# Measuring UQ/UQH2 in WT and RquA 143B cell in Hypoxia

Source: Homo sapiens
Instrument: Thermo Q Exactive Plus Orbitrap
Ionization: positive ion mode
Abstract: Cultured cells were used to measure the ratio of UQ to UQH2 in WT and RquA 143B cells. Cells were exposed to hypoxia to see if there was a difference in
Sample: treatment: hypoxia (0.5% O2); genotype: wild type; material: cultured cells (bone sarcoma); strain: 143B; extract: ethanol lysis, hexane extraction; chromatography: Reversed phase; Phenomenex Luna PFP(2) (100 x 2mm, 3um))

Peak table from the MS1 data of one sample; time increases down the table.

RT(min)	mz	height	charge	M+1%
5.08	903.824	4.0e4	-	-
5.09	836.589	1.3e5	-	-
5.09	605.537	1.1e5	1	51
5.09	837.629	6.7e4	-	-
5.09	825.672	5.8e4	-	-
5.09	802.641	5.7e4	-	-
5.09	750.641	5.3e4	-	-
5.09	903.307	3.6e4	1	64
5.09	835.607	1.1e5	-	-
5.09	704.562	5.9e4	-	-
5.09	717.560	4.2e4	-	-
5.09	849.684	4.0e4	-	-
5.09	856.591	4.0e4	-	-
5.09	801.655	3.6e4	-	-
5.10	816.572	4.3e4	-	-
5.10	791.624	3.8e4	-	-
5.10	722.593	4.8e4	-	-
5.10	621.633	4.1e4	-	-
5.11	776.633	6.6e4	-	-
5.14	605.618	1.4e5	-	-
5.14	629.628	1.1e5	-	-
5.14	602.618	1.0e5	-	-
5.14	826.554	3.8e4	-	-
5.15	617.592	9.6e4	-	-
5.15	645.633	3.9e4	-	-
5.16	664.660	1.4e5	-	-
5.16	834.598	1.0e5	-	-
5.16	836.616	8.9e4	-	-
5.16	728.539	7.8e4	-	-
5.16	646.630	6.6e4	-	-
5.16	788.881	4.3e4	-	-
5.16	666.688	1.1e5	1	45
5.17	837.609	4.1e4	-	-
5.17	722.616	7.3e4	-	-
5.18	665.664	7.0e4	-	-
5.18	709.519	4.4e4	-	-
5.18	728.558	9.6e4	-	-
5.18	727.566	1.5e5	-	-
5.18	728.550	9.0e4	-	-
5.18	705.129	5.3e4	1	57
